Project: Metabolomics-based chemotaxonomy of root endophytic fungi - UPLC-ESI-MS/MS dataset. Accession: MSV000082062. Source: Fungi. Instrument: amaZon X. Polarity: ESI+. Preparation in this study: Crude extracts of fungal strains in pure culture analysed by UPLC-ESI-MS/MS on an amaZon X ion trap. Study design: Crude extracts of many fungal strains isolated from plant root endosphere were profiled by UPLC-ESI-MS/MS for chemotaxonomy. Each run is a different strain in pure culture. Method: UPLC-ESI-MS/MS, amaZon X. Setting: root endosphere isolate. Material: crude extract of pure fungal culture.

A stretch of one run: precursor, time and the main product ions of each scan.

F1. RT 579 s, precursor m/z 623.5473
m/z (Th)	Rel. Int.
423.1407	100
551.2018	82
569.1815	61
477.2459	53
369.1533	44
495.2333	38
441.1743	25
512.2363	24
570.1716	22
604.2020	20
424.0138	20
335.2719	15
552.1163	13
606.0941	13
241.0099	12
511.2710	10
453.0532	10
550.3656	10
614.4041	9
569.2938	9
370.3060	9
521.1163	8
609.9651	8
442.0548	8
452.2720	8
503.8978	8
607.0349	8
562.2734	8
296.0218	7
478.2097	7
602.0850	7
596.4296	7
361.0846	7
605.5861	7
436.0843	7
586.4908	6

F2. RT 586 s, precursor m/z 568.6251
m/z (Th)	Rel. Int.
286.0535	100
520.2760	30
328.0181	27
550.2520	26
532.2592	23
298.0352	18
286.9978	13
521.2405	11
329.0334	10
265.2646	9
268.9904	9
240.9851	8
533.2877	7
551.2668	5
197.0167	4
243.0396	4
299.0069	4

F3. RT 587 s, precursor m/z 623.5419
m/z (Th)	Rel. Int.
349.1117	100
469.1242	56
419.1216	35
419.2621	22
477.1815	21
511.1430	21
438.1160	19
605.0533	17
599.9707	17
478.2228	16
369.1730	16
496.3383	15
299.1470	15
576.1423	14
551.1134	14
604.3009	13
495.2396	13
578.1367	12
588.3604	12
207.0225	12
569.1859	11
424.3120	11
553.0842	11
263.0006	11
478.4629	10
503.1042	10
580.9919	10
589.3212	10
423.0855	9
540.2384	9
425.3722	9
497.4280	9
582.0416	9
455.1158	9
586.9595	8
435.1641	8

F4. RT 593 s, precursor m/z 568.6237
m/z (Th)	Rel. Int.
286.0260	100
328.0377	36
520.2640	34
532.2772	29
550.3098	24
298.0239	18
287.0306	16
521.3002	12
533.2803	11
551.2600	11
213.0602	9
329.0176	9
241.0480	7
269.0172	6
242.0510	5
265.2412	5
197.0865	5
538.2682	4
185.0622	4
288.0392	3

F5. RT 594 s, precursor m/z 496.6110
m/z (Th)	Rel. Int.
478.3115	100
479.2998	35
236.1400	14
480.3769	6

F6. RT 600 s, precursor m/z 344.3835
m/z (Th)	Rel. Int.
307.2333	100
120.1137	75
300.2766	51
325.2537	42
326.1618	20
102.0887	18
281.3137	13
118.1048	10
244.9326	10
283.2076	10
308.2073	9
327.1411	7
261.1696	7
163.0483	7
301.3515	7
275.1026	7
103.1048	6
177.0748	6
268.3202	6
303.7621	5
229.0974	5
218.2290	5
145.1417	5
282.2463	5
269.1255	5
289.1796	5
253.0867	4
210.1781	4
175.1070	4
202.1154	4
192.9577	4
309.2417	4
121.1381	4
271.2444	3
151.0845	3
201.0791	3

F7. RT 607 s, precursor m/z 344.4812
m/z (Th)	Rel. Int.
300.2953	100
120.1526	75
325.1767	66
307.2584	60
244.9389	45
186.2277	25
326.3517	23
283.1158	20
333.8684	17
173.1738	15
229.1213	15
327.9487	15
178.0219	15
327.1586	14
231.0978	14
339.0848	13
334.2449	13
301.1253	13
342.4105	12
184.1223	12
233.2095	12
317.2826	11
299.1995	10
237.1469	10
308.1618	10
299.8047	10
149.1472	10
203.0217	10

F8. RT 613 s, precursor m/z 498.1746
m/z (Th)	Rel. Int.
480.3340	100
478.3871	26
481.3426	25
236.1309	12
479.3698	9
184.0663	5

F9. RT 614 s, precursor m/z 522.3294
m/z (Th)	Rel. Int.
184.0399	100
504.3057	76
505.3426	21
433.2585	19
417.2572	7
185.0647	6
434.2150	4

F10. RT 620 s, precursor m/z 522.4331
m/z (Th)	Rel. Int.
504.3340	100
184.0395	68
505.2730	28
502.3106	12
433.2884	11
503.3876	5
506.3255	4
185.0733	4
417.2348	3

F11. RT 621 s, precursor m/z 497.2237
m/z (Th)	Rel. Int.
480.3321	100
481.2948	19
236.0841	15
478.3334	14
479.3504	5

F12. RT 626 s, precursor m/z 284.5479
m/z (Th)	Rel. Int.
112.9903	100
281.2409	75
282.8981	66
185.0531	60
183.1782	42
137.0346	41
176.8422	40
247.2025	38
249.0219	37
281.9282	35
248.1869	32
134.1289	32
266.1471	26
223.1470	23
171.0992	17
233.9594	17
215.0211	14
243.8333	14
240.9575	12
244.0267	11
250.8315	10
253.2085	9
164.9797	3
